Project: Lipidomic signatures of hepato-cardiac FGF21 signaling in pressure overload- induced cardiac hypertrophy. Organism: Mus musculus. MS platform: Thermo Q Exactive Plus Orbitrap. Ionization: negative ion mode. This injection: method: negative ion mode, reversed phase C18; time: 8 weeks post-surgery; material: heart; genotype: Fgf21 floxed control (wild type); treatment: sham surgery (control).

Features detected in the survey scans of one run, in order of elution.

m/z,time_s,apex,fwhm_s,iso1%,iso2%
335.8568,556,2.0e5,15,-,-
217.8776,556,1.8e5,10,-,-
198.8636,556,1.6e5,16,-,-
200.8504,556,1.2e5,12,-,-
840.6139,556,9.8e4,11,64,-
240.9112,556,6.8e4,20,-,-
201.8582,557,3.7e5,18,-,-
242.8233,557,3.3e5,18,-,-
330.8576,557,2.3e5,13,-,-
183.9162,557,1.7e5,11,-,-
247.8238,557,8.9e4,21,-,-
818.5719,557,7.8e4,9,-,-
215.8453,557,7.4e4,14,-,-
182.9184,557,6.9e4,9,-,-
247.8923,557,6.8e4,10,-,-
251.1401,557,6.7e4,56,-,-
198.9035,558,2.9e5,10,-,-
216.8532,558,1.4e5,13,-,-
212.9102,558,1.2e5,15,-,-
171.8842,558,9.4e4,10,-,-
349.8172,558,6.8e4,8,-,-
212.9973,558,6.5e4,13,-,-
228.9054,559,7.0e4,14,-,-
376.8363,559,6.2e4,8,-,-
161.8883,559,6.1e4,25,-,-
332.9984,559,6.0e4,13,-,-
180.9724,559,6.0e4,12,-,-
164.8879,559,9.4e4,22,-,-
341.8579,559,5.8e4,10,-,-
868.6085,560,1.5e5,11,49,-
227.9066,560,1.2e5,12,-,-
359.8460,561,9.5e4,12,-,-
342.8557,561,9.4e4,13,-,-
226.9087,561,7.7e4,12,-,-
159.8837,561,2.8e5,56,-,-
834.6033,561,8.2e4,11,40,-
176.8865,561,7.6e4,24,-,-
371.0152,561,7.5e4,54,-,-
301.8664,561,6.9e4,20,-,-
742.6328,561,6.2e4,23,-,-
315.0077,561,5.8e4,15,-,-
712.5297,562,1.8e5,10,-,-
1141.8441,562,1.7e5,44,-,-
726.5459,563,6.9e4,10,-,-
193.9258,563,1.1e5,64,-,-
233.9303,563,8.5e4,27,-,-
1143.8497,563,7.7e4,40,-,-
429.0371,563,6.1e4,14,-,-
844.5956,564,1.2e5,30,-,-
178.8577,564,1.1e5,5,-,-
162.8873,564,8.3e4,22,-,-
840.6236,564,7.4e4,12,-,-
368.9996,564,6.6e4,31,-,-
713.5329,565,1.0e5,9,-,-
245.0042,565,6.3e4,16,-,-
230.9881,565,6.1e4,16,-,-
1045.8610,566,7.4e4,35,-,-
509.0441,566,7.2e4,24,-,-
303.0073,566,5.8e4,46,-,-
231.9312,567,6.1e4,10,-,-
178.8576,569,3.4e5,5,-,-
918.4213,569,8.3e4,6,-,-
917.4211,569,7.1e4,5,-,-
181.8561,569,7.6e4,17,-,-
557.0620,569,6.1e4,10,-,-
179.8559,571,1.6e5,8,-,-
920.4208,571,1.0e5,9,-,-
1007.8980,571,9.2e4,16,-,-
313.1650,571,8.8e4,26,-,-
919.4224,571,8.5e4,9,-,-
212.9972,571,6.5e4,11,-,-
725.6420,572,3.2e5,18,-,-
842.5327,572,2.6e5,17,-,-
765.5859,572,2.5e5,22,-,-
210.8478,572,2.3e5,15,-,-
730.6188,572,2.2e5,15,-,-
209.8490,572,2.1e5,16,-,-
353.2010,572,7.2e4,83,-,-
597.0559,572,6.7e4,20,-,-
675.0473,572,5.8e4,15,-,-
581.5267,573,3.6e5,21,-,-
1142.8473,573,1.6e5,44,-,-
537.0180,573,7.7e4,60,-,-
525.0189,573,6.9e4,14,-,-
445.0320,573,6.1e4,47,-,-
729.0391,573,5.7e4,9,-,-
768.5573,573,3.4e5,12,48,-
803.5703,573,1.3e5,11,-,-
1326.0718,573,1.3e5,7,-,-
850.4689,573,8.3e4,8,-,-
267.0096,573,6.9e4,10,-,-
367.0204,573,6.8e4,29,-,-
545.0254,573,6.6e4,26,-,-
363.0294,573,6.5e4,6,-,-
605.0446,573,6.3e4,6,-,-
775.2538,573,6.0e4,9,-,-
421.0122,573,5.8e4,25,-,-
872.4760,574,3.5e5,9,56,-
838.5967,574,3.1e5,17,56,-
473.2827,574,2.5e5,21,33,-
